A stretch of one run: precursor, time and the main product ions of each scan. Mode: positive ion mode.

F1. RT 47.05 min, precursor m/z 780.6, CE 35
**Major, over 30%** 721.2; 681.6; 639.3; 520.4; 502.4; 500.1
**Moderate, 5 to 30%** 758.5; 697.4; 597.5; 518.3

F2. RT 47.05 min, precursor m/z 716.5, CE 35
**Major, over 30%** 575.4

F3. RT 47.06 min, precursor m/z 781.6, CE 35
**Major, over 30%** 721.3; 520.4; 502.4; 500.3
**Moderate, 5 to 30%** 722.3; 698.3; 598.4; 597.4; 503.5; 501.3

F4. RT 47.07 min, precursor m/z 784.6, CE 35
**Major, over 30%** 643.4; 504.3
**Moderate, 5 to 30%** 766.4; 756.3; 601.7; 553.4; 522.5; 502.3; 387.2; 319.6

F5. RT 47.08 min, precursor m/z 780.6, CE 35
**Major, over 30%** 520.5; 500.4; 255.3
**Moderate, 5 to 30%** 737.2; 734.1; 597.5; 575.7; 502.4; 501.8; 333.6

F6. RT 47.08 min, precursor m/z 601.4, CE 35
**Major, over 30%** 583.3
**Moderate, 5 to 30%** 565.4; 509.3; 491.3; 393.4; 375.3; 301.2; 287.3; 221.2; 209.3

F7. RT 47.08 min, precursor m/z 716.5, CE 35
**Major, over 30%** 575.4

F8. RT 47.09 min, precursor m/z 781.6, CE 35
**Major, over 30%** 721.3; 502.1; 500.3
**Moderate, 5 to 30%** 763.6; 652.3; 598.5; 520.3; 518.5; 503.2; 468.5

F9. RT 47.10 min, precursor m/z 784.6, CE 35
**Major, over 30%** 643.4; 522.2; 520.2; 504.5; 502.4; 387.3
**Moderate, 5 to 30%** 765.5; 753.5; 686.4; 601.6

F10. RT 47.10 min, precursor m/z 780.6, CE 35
**Major, over 30%** 597.5; 520.5; 502.4; 500.2
**Moderate, 5 to 30%** 736.4; 638.8; 608.2; 564.8; 465.0; 455.2

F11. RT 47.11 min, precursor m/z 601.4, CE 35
**Major, over 30%** 583.3; 509.3
**Moderate, 5 to 30%** 565.3; 491.3; 425.4; 393.3; 301.3; 287.1; 221.1; 209.1

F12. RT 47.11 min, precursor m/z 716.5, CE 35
**Major, over 30%** 575.4

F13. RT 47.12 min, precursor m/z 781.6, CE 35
**Major, over 30%** 722.4; 721.2; 703.4; 598.4; 597.3; 520.4; 518.3; 503.3; 502.4; 500.4

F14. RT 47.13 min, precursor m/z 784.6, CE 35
**Major, over 30%** 766.2; 643.3; 520.4; 504.4; 502.3
**Moderate, 5 to 30%** 643.9; 528.4; 522.3; 448.5; 387.3

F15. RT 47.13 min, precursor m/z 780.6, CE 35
**Major, over 30%** 762.0; 520.4; 502.4; 500.4
**Moderate, 5 to 30%** 721.3; 597.4; 462.4; 457.5; 392.7; 317.4

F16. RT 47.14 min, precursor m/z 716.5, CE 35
**Major, over 30%** 575.4

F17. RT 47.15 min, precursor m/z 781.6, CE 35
**Major, over 30%** 766.8; 722.3; 721.2; 521.5; 520.3; 518.3; 503.5; 502.4; 500.3; 455.0

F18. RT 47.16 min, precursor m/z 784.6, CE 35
**Major, over 30%** 643.5; 504.3; 502.4
**Moderate, 5 to 30%** 702.0; 527.6; 522.3; 520.1; 387.4; 337.2; 331.4

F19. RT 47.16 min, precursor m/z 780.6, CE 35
**Major, over 30%** 721.2; 639.5; 520.3; 518.2; 502.5; 500.4
**Moderate, 5 to 30%** 597.4; 519.3; 455.4; 389.3

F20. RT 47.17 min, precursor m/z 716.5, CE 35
**Major, over 30%** 575.4

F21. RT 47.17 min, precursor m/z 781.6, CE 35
**Major, over 30%** 763.3; 722.6; 721.7; 661.1; 520.5; 503.4; 502.3; 500.6
**Moderate, 5 to 30%** 696.3; 641.4

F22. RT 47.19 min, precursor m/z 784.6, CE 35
**Major, over 30%** 643.3; 520.4; 504.3; 502.3
**Moderate, 5 to 30%** 738.7; 522.6; 504.9; 414.2; 387.3; 291.3

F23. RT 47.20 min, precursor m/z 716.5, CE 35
**Major, over 30%** 575.4

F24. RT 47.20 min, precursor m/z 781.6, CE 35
**Major, over 30%** 521.4; 502.4; 500.6
**Moderate, 5 to 30%** 759.5; 724.3; 609.6; 598.6; 553.6; 537.3; 423.7

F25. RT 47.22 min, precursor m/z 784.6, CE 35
**Major, over 30%** 643.4; 522.2; 504.4; 502.5
**Moderate, 5 to 30%** 740.7; 598.3; 520.6; 387.3; 350.6; 319.1

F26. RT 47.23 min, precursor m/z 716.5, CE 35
**Major, over 30%** 575.4

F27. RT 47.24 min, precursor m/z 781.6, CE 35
**Major, over 30%** 763.6; 758.4; 721.1; 609.4; 597.3; 570.9; 553.6; 520.4; 502.4; 500.3

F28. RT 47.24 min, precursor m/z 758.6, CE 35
**Major, over 30%** 723.2; 713.0; 704.5; 641.2; 633.3; 617.6; 611.6; 599.4; 532.1; 494.5

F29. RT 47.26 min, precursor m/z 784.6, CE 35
**Major, over 30%** 643.4; 522.4; 520.4; 504.4; 502.1; 387.3
**Moderate, 5 to 30%** 752.4; 590.6; 571.6; 258.4

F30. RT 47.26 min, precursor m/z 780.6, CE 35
**Major, over 30%** 721.4; 502.4; 500.4
**Moderate, 5 to 30%** 750.5; 748.9; 587.3; 520.2; 486.5; 455.1; 414.5

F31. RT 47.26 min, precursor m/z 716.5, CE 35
**Major, over 30%** 575.4

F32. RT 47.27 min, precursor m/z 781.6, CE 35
**Major, over 30%** 721.5; 520.3; 519.3; 502.5; 500.2
**Moderate, 5 to 30%** 683.4; 671.4; 653.0; 518.4; 503.5

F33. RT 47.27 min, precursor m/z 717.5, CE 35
**Major, over 30%** 576.4
**Moderate, 5 to 30%** 575.6

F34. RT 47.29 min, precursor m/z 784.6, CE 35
**Major, over 30%** 643.3; 590.7; 522.4; 504.0; 502.5; 387.4
**Moderate, 5 to 30%** 702.4; 611.2; 453.1; 369.3

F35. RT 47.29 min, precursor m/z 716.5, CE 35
**Major, over 30%** 575.3

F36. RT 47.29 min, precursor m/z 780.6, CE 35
**Major, over 30%** 721.3; 700.3; 586.7; 520.4; 502.5; 500.1
**Moderate, 5 to 30%** 608.4; 518.3; 494.8; 380.6

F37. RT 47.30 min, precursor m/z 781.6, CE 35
**Major, over 30%** 763.3; 722.6; 721.9; 553.5; 520.2; 518.8; 518.1; 502.7; 500.3
**Moderate, 5 to 30%** 597.5

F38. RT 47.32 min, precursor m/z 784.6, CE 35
**Major, over 30%** 643.4; 502.3
**Moderate, 5 to 30%** 763.1; 762.4; 701.2; 672.7; 520.3; 504.4; 387.3; 312.4

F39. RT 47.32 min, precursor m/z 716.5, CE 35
**Major, over 30%** 575.4

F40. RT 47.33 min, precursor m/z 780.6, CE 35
**Major, over 30%** 737.4; 721.4; 674.8; 586.5; 520.2; 518.6; 502.5; 500.5
**Moderate, 5 to 30%** 597.7; 511.6

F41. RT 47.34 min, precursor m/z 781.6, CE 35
**Major, over 30%** 553.3; 520.3; 503.4; 502.3; 500.4
**Moderate, 5 to 30%** 722.4; 721.3; 598.4; 501.4; 485.4

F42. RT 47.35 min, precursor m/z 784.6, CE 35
**Major, over 30%** 643.7; 643.1; 601.5; 504.3; 502.2; 387.3
**Moderate, 5 to 30%** 625.4; 522.1; 520.4; 289.2

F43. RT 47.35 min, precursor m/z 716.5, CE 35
**Major, over 30%** 575.4

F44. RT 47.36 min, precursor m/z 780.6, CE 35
**Major, over 30%** 652.2; 585.4; 520.4; 502.5; 307.3
**Moderate, 5 to 30%** 639.6; 586.2; 518.3; 514.0; 345.7

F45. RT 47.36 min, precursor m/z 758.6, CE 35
**Major, over 30%** 740.4; 714.2; 617.5; 520.4; 502.2; 443.2; 426.7
**Moderate, 5 to 30%** 727.2; 623.2; 281.2

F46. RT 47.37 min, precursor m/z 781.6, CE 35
**Major, over 30%** 762.8; 722.5; 721.4; 553.3; 521.2; 518.5; 503.4; 502.6; 501.5; 500.4

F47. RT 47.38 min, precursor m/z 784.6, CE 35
**Major, over 30%** 643.3; 504.3; 387.4
**Moderate, 5 to 30%** 598.8; 590.5; 555.3; 522.3; 520.4; 502.5; 500.1

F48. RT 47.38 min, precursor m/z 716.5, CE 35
**Major, over 30%** 575.4

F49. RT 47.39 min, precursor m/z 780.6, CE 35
**Major, over 30%** 720.6; 639.2; 586.6; 585.8; 568.4; 554.7; 520.4; 518.4; 500.2
**Moderate, 5 to 30%** 442.5

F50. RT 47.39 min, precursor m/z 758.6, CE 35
**Major, over 30%** 740.3; 721.1; 643.3; 617.5; 586.4; 553.5; 520.1; 504.6; 502.2; 466.6

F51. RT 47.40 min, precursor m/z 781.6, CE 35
**Major, over 30%** 763.6; 722.4; 721.4; 598.5; 503.5; 502.4; 500.2
**Moderate, 5 to 30%** 520.4; 501.4; 439.0

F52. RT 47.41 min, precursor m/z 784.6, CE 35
**Major, over 30%** 645.1; 643.5; 520.4; 504.3; 502.3; 426.3
**Moderate, 5 to 30%** 654.5; 575.7; 559.4; 527.2

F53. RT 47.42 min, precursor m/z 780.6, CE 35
**Major, over 30%** 762.2; 721.4; 638.9; 586.4; 518.4; 500.5
**Moderate, 5 to 30%** 639.7; 597.4; 587.4; 585.3

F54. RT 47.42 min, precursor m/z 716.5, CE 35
**Major, over 30%** 575.4

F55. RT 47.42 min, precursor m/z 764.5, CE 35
**Major, over 30%** 623.5; 585.4
**Moderate, 5 to 30%** 746.4; 745.4; 728.9; 625.5; 622.9; 599.4; 567.3; 335.3

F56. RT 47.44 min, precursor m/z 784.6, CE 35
**Major, over 30%** 643.5; 642.8; 522.3; 520.1; 504.3; 502.3; 454.1
**Moderate, 5 to 30%** 601.3; 518.3; 289.3

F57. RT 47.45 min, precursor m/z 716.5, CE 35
**Major, over 30%** 575.4

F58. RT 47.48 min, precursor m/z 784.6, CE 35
**Major, over 30%** 643.6; 522.3; 520.5; 519.9; 504.2; 502.4; 387.2
**Moderate, 5 to 30%** 751.9; 686.7; 519.2

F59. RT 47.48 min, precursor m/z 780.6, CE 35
**Major, over 30%** 586.4; 585.5; 553.6; 520.3
**Moderate, 5 to 30%** 597.4; 587.4; 568.5; 502.5; 500.4; 307.1

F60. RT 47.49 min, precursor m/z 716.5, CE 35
**Major, over 30%** 575.4

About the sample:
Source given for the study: Spinacia oleracea
Mass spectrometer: LTQ-FT (Thermo Fisher Scientific)
This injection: cultivar: Kanaji; organism: Spinacia oleracea; tissue: leaf
Project: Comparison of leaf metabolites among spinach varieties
